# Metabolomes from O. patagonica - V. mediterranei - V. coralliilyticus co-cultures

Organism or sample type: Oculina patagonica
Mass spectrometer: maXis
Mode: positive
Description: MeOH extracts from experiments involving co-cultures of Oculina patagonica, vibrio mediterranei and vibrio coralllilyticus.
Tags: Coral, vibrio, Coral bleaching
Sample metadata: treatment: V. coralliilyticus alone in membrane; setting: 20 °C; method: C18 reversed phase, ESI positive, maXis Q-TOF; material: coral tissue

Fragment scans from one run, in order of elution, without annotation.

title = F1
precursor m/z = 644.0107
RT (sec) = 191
214.923/0.11
291.007/0.11
296.850/0.17
312.958/0.12
317.792/0.09
321.212/0.18
352.936/0.08
384.254/0.07
411.821/0.08
450.772/0.09
454.019/0.15
457.235/0.11
461.988/0.05
466.945/0.10
515.370/0.15
517.997/0.12
538.990/0.09
541.995/0.06
567.946/0.07
583.011/0.11
602.023/0.69
602.092/0.30
602.939/0.06
603.027/0.17
639.961/0.15
642.178/0.05
644.008/1.00

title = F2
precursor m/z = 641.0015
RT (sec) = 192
239.094/0.02
268.988/0.03
277.042/0.04
296.903/0.04
316.940/0.04
324.111/0.05
328.995/0.05
357.870/0.03
383.006/0.05
393.974/0.04
394.875/0.03
421.790/0.04
451.355/0.03
455.993/0.04
459.982/0.05
465.114/0.03
509.978/0.05
519.010/0.02
540.001/0.04
557.976/0.02
582.025/0.08
582.290/0.03
595.968/0.05
601.493/0.02
602.023/1.00
602.450/0.02
602.543/0.05
603.031/0.08
603.192/0.02
604.014/0.03
622.029/0.04
637.947/0.03
637.988/0.04
641.000/0.22

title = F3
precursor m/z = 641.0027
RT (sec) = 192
120.976/0.23
247.938/0.12
298.990/0.14
353.913/0.22
354.960/0.16
384.251/0.12
393.906/0.10
410.838/0.19
412.849/0.08
416.845/0.15
426.777/0.14
433.028/0.15
457.984/0.17
496.838/0.12
497.018/0.14
535.826/0.09
540.005/0.26
558.025/0.15
573.723/0.18
602.032/1.00
602.128/0.13
602.916/0.09
603.017/0.38
617.957/0.17
641.011/0.38

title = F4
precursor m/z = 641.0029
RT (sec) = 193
162.918/0.14
184.929/0.12
300.986/0.15
346.238/0.10
368.939/0.07
373.961/0.09
395.972/0.08
411.941/0.09
413.979/0.10
422.044/0.06
452.109/0.10
464.201/0.08
477.790/0.08
493.926/0.11
509.945/0.08
518.881/0.05
520.015/0.06
521.985/0.07
538.008/0.10
540.004/0.14
544.026/0.13
556.950/0.06
580.911/0.13
581.386/0.05
582.066/0.08
583.013/0.06
588.120/0.11
591.871/0.07
593.005/0.13
602.020/1.00
603.030/0.35
622.027/0.13
634.949/0.05
637.917/0.12
638.006/0.06
640.996/0.26

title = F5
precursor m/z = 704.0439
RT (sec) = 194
284.014/0.14
367.994/0.09
402.766/0.09
436.866/0.13
440.934/0.18
452.142/0.09
460.121/0.10
468.869/0.14
477.896/0.12
490.819/0.12
502.758/0.12
509.561/0.12
517.704/0.10
573.765/0.06
582.022/0.12
583.008/0.12
598.013/0.17
602.018/0.36
603.050/0.06
621.974/0.11
629.918/0.08
642.908/0.11
643.823/0.09
644.008/1.00
644.181/0.16
645.046/0.10
655.542/0.07
660.871/0.06
685.983/0.06

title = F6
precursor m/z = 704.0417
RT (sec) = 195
286.993/0.18
290.990/0.14
299.916/0.15
300.818/0.08
310.991/0.20
313.203/0.13
427.065/0.22
449.903/0.10
479.888/0.11
508.154/0.09
542.623/0.06
576.970/0.11
585.870/0.09
587.713/0.08
602.022/0.30
619.257/0.06
620.827/0.12
644.012/1.00
644.999/0.23
645.053/0.15
658.034/0.13
659.750/0.08
677.984/0.10
685.979/0.28

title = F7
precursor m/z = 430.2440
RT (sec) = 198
99.047/0.21
102.088/0.10
112.085/0.07
115.961/0.07
123.118/0.15
127.057/0.08
132.101/0.06
159.070/0.34
170.045/0.07
216.125/1.00
217.125/0.17
255.164/0.06
258.984/0.06
271.930/0.04
295.153/0.04
298.044/0.04
303.888/0.05
310.935/0.05
314.854/0.07
389.236/0.06
427.194/0.13
427.235/0.08
430.243/0.07

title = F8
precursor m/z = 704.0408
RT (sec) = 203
300.904/0.13
336.948/0.07
463.858/0.06
474.737/0.11
490.836/0.09
492.726/0.11
513.955/0.08
530.877/0.10
534.034/0.10
536.696/0.12
584.357/0.15
587.032/0.12
602.041/0.26
615.024/0.15
622.030/0.12
644.011/1.00
645.004/0.26
645.667/0.06
658.002/0.15
659.967/0.06
685.968/0.10
701.379/0.07
702.364/0.07
702.440/0.14

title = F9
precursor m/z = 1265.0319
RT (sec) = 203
191.102/0.06
231.134/0.09
378.899/0.05
440.708/0.06
544.751/0.04
601.805/0.09
620.074/0.04
623.020/0.10
644.013/1.00
644.939/0.03
645.008/0.15
681.640/0.05
819.531/0.04
970.594/0.03
1025.613/0.04
1038.348/0.05
1051.456/0.05
1097.423/0.05
1129.184/0.04
1134.605/0.03
1252.234/0.02

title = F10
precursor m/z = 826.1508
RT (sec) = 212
203.109/0.03
205.131/1.00
206.094/0.09
206.132/0.29
212.250/0.05
280.017/0.11
289.929/0.06
433.033/0.06
468.142/0.06
509.172/0.05
528.153/0.08
528.751/0.09
549.606/0.06
578.657/0.04
596.774/0.06
602.026/0.06
622.015/0.11
623.050/0.06
625.002/0.05
626.786/0.06
644.009/0.27
676.655/0.06
687.795/0.04
702.167/0.05
738.211/0.04
762.523/0.03

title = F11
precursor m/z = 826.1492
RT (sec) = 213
178.114/0.10
205.129/1.00
206.924/0.11
232.925/0.11
382.107/0.12
484.943/0.07
492.479/0.13
504.755/0.10
537.765/0.07
601.835/0.09
605.132/0.10
608.041/0.07
614.092/0.10
623.039/0.07
644.014/0.08
671.531/0.15
696.854/0.09
715.957/0.06
773.163/0.12
821.598/0.05

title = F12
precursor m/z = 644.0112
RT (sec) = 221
212.064/0.05
274.931/0.09
312.981/0.15
320.947/0.19
333.973/0.07
364.774/0.05
371.963/0.10
385.854/0.10
412.976/0.10
421.870/0.13
438.954/0.11
455.225/0.16
460.984/0.06
489.039/0.19
496.875/0.08
500.859/0.13
518.024/0.07
537.194/0.06
538.018/0.10
542.004/0.16
562.009/0.13
563.020/0.17
583.006/0.12
601.984/0.17
602.025/0.42
602.105/0.17
603.021/0.23
619.960/0.12
637.910/0.07
637.991/0.06
639.993/0.08
644.015/1.00

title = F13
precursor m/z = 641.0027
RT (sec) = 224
173.076/0.18
290.922/0.12
326.775/0.15
338.921/0.13
348.049/0.16
349.183/0.10
374.261/0.08
422.885/0.08
439.910/0.26
444.905/0.17
450.184/0.18
466.910/0.12
477.979/0.14
480.963/0.16
490.773/0.11
501.987/0.17
516.829/0.13
538.027/0.17
538.768/0.15
556.954/0.23
558.951/0.09
582.052/0.14
602.021/1.00
602.979/0.13
603.010/0.29
603.064/0.10
604.041/0.15
637.990/0.21

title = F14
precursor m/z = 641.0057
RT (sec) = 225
222.901/0.11
241.073/0.12
245.103/0.14
261.866/0.07
331.213/0.16
338.995/0.10
449.886/0.08
452.705/0.06
477.975/0.12
499.668/0.11
504.215/0.09
524.893/0.08
540.776/0.17
541.024/0.12
542.017/0.10
543.734/0.09
544.867/0.08
555.107/0.08
564.962/0.10
581.008/0.11
598.178/0.11
602.019/1.00
602.085/0.05
603.018/0.52
604.051/0.10
636.643/0.06
641.002/0.19

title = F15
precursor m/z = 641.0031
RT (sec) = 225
136.008/0.09
225.000/0.08
249.968/0.12
299.993/0.13
324.770/0.10
342.940/0.10
352.931/0.10
371.964/0.12
394.977/0.11
414.025/0.08
416.847/0.08
418.938/0.08
428.746/0.07
432.958/0.08
436.823/0.09
455.775/0.10
460.197/0.12
475.125/0.08
497.785/0.10
502.960/0.13
512.790/0.08
512.862/0.12
516.873/0.07
518.494/0.08
537.980/0.11
540.016/0.09
540.981/0.07
549.110/0.10
582.002/0.11
602.018/1.00
603.003/0.15
603.038/0.13
617.977/0.15
621.169/0.09
622.030/0.08
637.972/0.08

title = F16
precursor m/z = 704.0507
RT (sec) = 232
133.963/0.11
175.030/0.11
245.068/0.07
264.089/0.08
326.971/0.09
328.869/0.11
338.978/0.07
354.888/0.08
376.846/0.08
387.471/0.11
393.968/0.10
398.932/0.07
401.798/0.10
423.236/0.08
472.865/0.14
520.005/0.08
521.881/0.08
524.957/0.05
527.089/0.08
551.013/0.12
568.925/0.08
581.921/0.08
581.997/0.09
582.748/0.10
585.128/0.11
602.034/0.14
619.989/0.12
631.919/0.10
643.967/0.13
644.021/1.00
644.918/0.15
644.995/0.14

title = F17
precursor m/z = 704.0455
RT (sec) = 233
157.080/0.13
179.036/0.10
330.888/0.10
355.058/0.15
412.798/0.07
443.154/0.09
447.506/0.05
475.847/0.05
484.230/0.05
530.968/0.08
536.633/0.11
559.071/0.10
577.018/0.08
586.891/0.07
602.018/0.27
619.964/0.07
622.038/0.17
644.010/1.00
644.996/0.09
645.307/0.06
685.992/0.11

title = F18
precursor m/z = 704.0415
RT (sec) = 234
206.925/0.14
281.165/0.16
291.945/0.09
373.023/0.11
402.841/0.10
404.790/0.09
417.169/0.11
426.858/0.11
436.901/0.13
440.744/0.10
457.146/0.14
490.745/0.12
505.172/0.11
506.768/0.13
522.965/0.17
525.156/0.12
541.633/0.09
547.936/0.10
555.819/0.12
562.021/0.07
567.032/0.06
593.949/0.19
602.008/0.17
603.003/0.09
603.035/0.10
603.198/0.09
622.015/0.07
644.005/1.00
644.248/0.07
645.001/0.31
686.008/0.13

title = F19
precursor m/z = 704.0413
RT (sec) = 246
153.054/0.13
166.950/0.03
177.008/0.12
220.024/0.06
223.134/0.06
257.144/0.09
295.212/0.11
307.320/0.03
433.047/0.06
442.949/0.08
452.479/0.08
454.919/0.05
518.000/0.06
549.024/0.04
576.914/0.06
583.002/0.08
589.039/0.08
602.035/0.10
618.144/0.05
619.977/0.06
622.049/0.08
643.897/0.05
644.011/1.00
645.023/0.14
645.788/0.06
665.970/0.05

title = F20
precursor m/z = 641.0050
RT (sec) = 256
159.016/0.09
247.121/0.15
265.253/0.21
279.980/0.23
310.989/0.21
318.874/0.18
321.874/0.16
330.982/0.07
393.967/0.10
413.929/0.15
415.981/0.11
440.759/0.12
448.903/0.07
477.713/0.06
484.923/0.18
495.902/0.06
505.897/0.11
518.497/0.12
520.908/0.12
522.919/0.09
529.244/0.12
543.006/0.12
544.998/0.14
550.042/0.11
577.968/0.08
579.128/0.11
592.921/0.09
593.319/0.14
596.905/0.12
601.042/0.23
602.025/1.00
602.084/0.13
603.050/0.19
619.956/0.15
641.002/0.26

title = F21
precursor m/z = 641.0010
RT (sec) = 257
98.991/0.25
142.939/0.18
247.072/0.15
267.117/0.17
274.869/0.20
288.996/0.10
296.978/0.11
352.036/0.13
380.779/0.11
396.822/0.17
433.148/0.17
455.982/0.21
462.001/0.11
468.566/0.15
481.875/0.06
501.492/0.19
518.015/0.12
519.006/0.14
540.010/0.22
553.970/0.12
558.984/0.16
581.023/0.09
582.092/0.18
583.002/0.16
597.149/0.12
601.813/0.19
602.029/1.00
602.093/0.22
603.033/0.18
632.009/0.15

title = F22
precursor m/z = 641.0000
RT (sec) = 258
231.137/0.25
318.994/0.12
364.183/0.22
385.182/0.18
394.362/0.14
394.951/0.12
404.795/0.22
456.028/0.27
477.747/0.19
484.113/0.23
519.015/0.19
521.882/0.16
540.005/0.36
541.309/0.19
543.018/0.21
552.971/0.24
558.146/0.16
562.010/0.26
569.875/0.21
572.982/0.35
577.041/0.22
595.024/0.19
601.029/0.27
601.926/0.13
602.019/1.00
603.044/0.26
604.045/0.23
630.111/0.16
638.211/0.26

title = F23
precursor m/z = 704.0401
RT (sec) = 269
148.108/0.10
188.916/0.06
195.964/0.08
229.094/0.07
330.793/0.13
345.155/0.05
401.004/0.06
408.839/0.08
420.902/0.08
442.766/0.05
449.835/0.06
462.966/0.06
464.730/0.07
475.765/0.09
485.034/0.09
494.843/0.14
531.900/0.11
532.966/0.13
553.106/0.14
556.300/0.07
560.921/0.10
570.789/0.04
581.977/0.11
582.144/0.05
586.039/0.06
601.034/0.05
601.988/0.06
602.037/0.05
620.360/0.05
622.023/0.08
643.946/0.07
644.012/1.00
644.990/0.07
645.033/0.13
652.152/0.08
678.820/0.06

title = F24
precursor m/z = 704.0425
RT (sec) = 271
191.912/0.11
325.021/0.08
378.063/0.08
378.736/0.11
433.890/0.10
499.132/0.10
508.406/0.15
514.996/0.05
524.804/0.11
545.961/0.10
557.070/0.06
599.965/0.04
639.980/0.10
644.017/1.00
645.008/0.34
685.945/0.10
697.962/0.09

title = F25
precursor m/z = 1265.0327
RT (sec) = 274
140.073/0.10
228.956/0.08
470.199/0.04
584.723/0.07
617.074/0.07
639.797/0.09
644.006/1.00
645.028/0.12
646.006/0.09
673.153/0.05
694.963/0.09
697.128/0.08
728.982/0.06
844.931/0.06
867.633/0.08
885.096/0.06
980.767/0.04
986.971/0.13
1078.613/0.09
1144.929/0.05
1146.059/0.05
1150.111/0.08
1222.942/0.04

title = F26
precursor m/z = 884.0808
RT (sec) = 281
235.115/0.07
259.146/0.05
262.983/0.06
263.055/1.00
264.069/0.08
265.056/0.24
275.083/0.04
297.099/0.08
325.104/0.06
339.113/0.04
342.861/0.04
359.036/0.04
441.913/0.09
484.912/0.10
520.012/0.04
526.932/0.06
527.907/0.09
531.577/0.06
599.331/0.06
608.123/0.04
608.156/0.03
618.922/0.05
619.823/0.06
625.146/0.03
643.024/0.03
644.013/0.18
644.141/0.02
644.984/0.07
695.948/0.04
712.676/0.03
808.016/0.04
825.050/0.07
842.068/0.05
851.582/0.09
864.557/0.06

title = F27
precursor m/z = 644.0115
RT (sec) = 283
107.087/0.12
199.080/0.07
248.976/0.11
272.932/0.12
280.981/0.11
310.942/0.10
330.926/0.06
356.834/0.15
393.981/0.27
398.866/0.14
402.803/0.08
406.838/0.10
419.042/0.12
424.023/0.09
434.531/0.06
455.995/0.10
457.962/0.06
457.997/0.06
467.106/0.13
468.952/0.18
483.986/0.08
503.174/0.08
512.246/0.08
517.988/0.05
535.998/0.09
542.025/0.13
587.091/0.07
602.019/0.30
603.017/0.38
644.017/1.00

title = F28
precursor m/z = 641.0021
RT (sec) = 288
201.127/0.16
311.189/0.10
323.124/0.18
329.002/0.14
331.959/0.10
403.936/0.13
412.405/0.08
455.996/0.11
468.751/0.14
472.054/0.10
473.765/0.12
478.089/0.09
478.971/0.09
484.996/0.13
488.108/0.10
489.142/0.22
491.125/0.11
514.756/0.16
517.036/0.12
518.000/0.13
537.107/0.13
540.941/0.10
540.980/0.12
561.148/0.10
582.007/0.09
582.942/0.06
584.017/0.12
596.951/0.07
601.927/0.11
602.022/1.00
602.117/0.07
602.964/0.10
603.037/0.20
619.965/0.13
639.020/0.12

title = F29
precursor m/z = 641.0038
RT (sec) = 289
156.988/0.26
253.159/0.37
310.988/0.32
318.265/0.20
368.781/0.33
396.458/0.25
419.176/0.28
436.956/0.16
454.939/0.24
455.984/0.30
459.968/0.32
519.487/0.23
520.980/0.13
532.970/0.26
540.012/0.21
540.228/0.22
542.014/0.27
543.091/0.16
562.913/0.43
602.015/1.00
603.018/0.85
605.652/0.15
622.019/0.37
641.006/0.49

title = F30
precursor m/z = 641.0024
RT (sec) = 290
171.985/0.18
178.989/0.27
241.067/0.27
248.983/0.16
262.247/0.22
285.683/0.29
286.926/0.27
311.129/0.23
319.112/0.27
344.869/0.30
415.962/0.21
435.310/0.11
455.988/0.15
468.771/0.18
478.008/0.34
493.938/0.25
494.184/0.14
501.961/0.16
513.871/0.14
514.309/0.20
518.058/0.21
520.799/0.18
522.193/0.14
533.018/0.19
539.421/0.10
539.994/0.14
552.868/0.27
555.998/0.25
556.955/0.18
602.016/1.00
603.017/0.54
617.991/0.18
622.023/0.10
638.335/0.24
640.998/0.26

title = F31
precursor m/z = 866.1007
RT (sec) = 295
115.085/0.07
177.071/0.05
185.002/0.08
189.075/0.09
245.078/1.00
246.099/0.10
272.036/0.06
288.971/0.07
298.909/0.06
299.067/0.11
345.953/0.05
358.872/0.08
411.361/0.04
424.963/0.07
434.749/0.04
446.446/0.08
469.293/0.05
525.658/0.04
530.762/0.09
568.651/0.06
589.171/0.04
593.393/0.06
600.802/0.04
619.957/0.05
622.026/0.08
644.017/0.16
644.305/0.06
647.675/0.07
669.999/0.05
684.448/0.04
689.115/0.04
702.967/0.04
722.686/0.07
727.093/0.07
732.856/0.08
842.865/0.05

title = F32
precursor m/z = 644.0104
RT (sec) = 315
124.993/0.16
187.144/0.16
209.118/0.13
231.070/0.20
262.997/0.15
289.142/0.11
332.954/0.19
363.047/0.16
376.133/0.09
414.951/0.10
438.726/0.08
453.037/0.08
513.024/0.08
519.007/0.14
542.478/0.06
546.484/0.14
555.083/0.17
578.046/0.07
602.018/0.19
603.035/0.06
639.953/0.09
644.004/1.00

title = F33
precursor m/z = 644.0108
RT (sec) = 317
196.937/0.16
221.946/0.09
224.953/0.10
227.087/0.15
249.982/0.16
269.046/0.18
278.765/0.08
309.951/0.14
317.054/0.11
330.009/0.17
386.915/0.14
390.165/0.08
393.984/0.11
409.887/0.11
423.014/0.08
441.252/0.14
455.976/0.13
456.983/0.18
478.013/0.09
491.190/0.14
494.980/0.22
498.985/0.13
503.999/0.10
508.040/0.10
517.995/0.14
537.997/0.10
560.860/0.15
561.056/0.10
577.146/0.16
582.000/0.13
583.833/0.10
599.970/0.12
602.020/0.23
603.018/0.14
639.972/0.10
644.014/1.00

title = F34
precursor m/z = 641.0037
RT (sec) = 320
250.165/0.25
281.023/0.15
283.281/0.12
290.175/0.10
353.038/0.18
362.733/0.09
373.975/0.08
377.875/0.18
383.031/0.23
391.140/0.12
455.996/0.19
482.667/0.08
483.794/0.16
486.228/0.14
487.102/0.14
501.156/0.13
518.004/0.08
522.957/0.08
541.996/0.09
545.655/0.10
555.978/0.13
557.234/0.12
575.085/0.13
582.013/0.10
585.373/0.08
587.290/0.10
602.029/1.00
619.951/0.11
622.044/0.10
638.128/0.10

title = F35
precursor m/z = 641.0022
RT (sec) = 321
115.964/0.43
132.092/0.65
144.048/0.21
285.055/0.38
294.906/0.24
299.956/0.45
328.407/0.13
337.004/0.32
354.041/0.47
389.846/0.29
402.118/0.25
415.058/0.21
419.088/0.47
437.988/0.22
455.079/0.23
487.054/0.26
503.769/0.16
505.770/0.27
537.045/0.24
540.016/0.23
559.899/0.27
575.262/0.32
592.966/0.25
601.974/0.21
602.024/1.00
603.031/0.80
603.290/0.43
622.024/0.35
638.330/0.26
639.263/0.26

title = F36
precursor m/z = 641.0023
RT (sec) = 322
207.026/0.14
217.095/0.13
310.017/0.17
313.722/0.17
333.203/0.16
334.313/0.11
338.993/0.11
425.093/0.10
440.821/0.22
447.822/0.11
463.021/0.15
480.976/0.16
481.036/0.16
485.182/0.09
500.495/0.08
519.491/0.06
525.264/0.11
526.919/0.15
533.017/0.16
560.028/0.10
563.035/0.22
566.980/0.09
575.429/0.13
578.216/0.10
579.060/0.08
579.236/0.08
582.003/0.09
597.975/0.13
600.018/0.11
602.021/1.00
602.078/0.26
602.998/0.11
603.034/0.23
604.024/0.12
615.987/0.17
622.026/0.35

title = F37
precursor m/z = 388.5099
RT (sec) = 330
137.055/0.62
149.022/1.00
154.939/0.29
156.031/0.92
202.110/0.87
224.065/0.67
227.912/0.66
261.952/0.50
276.876/0.68
289.074/0.64
292.983/0.51
305.127/0.86
320.124/0.67
334.405/0.66
345.243/0.76

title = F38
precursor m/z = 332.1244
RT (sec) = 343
131.931/0.03
149.092/0.03
155.021/0.02
207.030/0.29
209.014/0.02
209.034/0.06
211.075/0.03
212.988/0.02
223.064/0.47
224.063/0.08
225.041/1.00
225.826/0.02
226.005/0.01
226.043/0.25
227.040/0.07
228.014/0.03
230.120/0.02
230.862/0.03
238.028/0.02
259.062/0.02
265.023/0.05
266.138/0.03
281.049/0.27
281.097/0.02
282.045/0.02
283.034/0.09
284.020/0.02
299.058/0.21
300.047/0.02
301.056/0.04
302.046/0.03
306.236/0.01
309.145/0.02

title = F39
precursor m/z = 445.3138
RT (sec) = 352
165.982/0.08
199.013/0.09
210.859/0.11
214.919/0.09
227.034/0.06
267.112/0.07
279.047/0.04
301.029/0.09
331.112/0.06
340.217/0.06
365.132/0.06
371.212/0.07
405.156/0.06
437.168/0.10
445.316/1.00

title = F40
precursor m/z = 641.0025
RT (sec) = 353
234.969/0.21
252.936/0.26
299.961/0.22
300.913/0.21
343.808/0.27
346.778/0.23
367.054/0.32
395.132/0.18
415.115/0.22
415.140/0.20
428.790/0.22
430.003/0.16
455.961/0.16
462.962/0.16
471.146/0.27
489.008/0.20
500.482/0.31
516.482/0.33
518.504/0.32
518.568/0.19
519.485/0.31
534.234/0.35
543.162/0.24
549.236/0.13
578.043/0.13
580.975/0.15
588.082/0.30
597.005/0.17
598.996/0.18
602.029/1.00
630.996/0.25
638.001/0.16
639.404/0.14
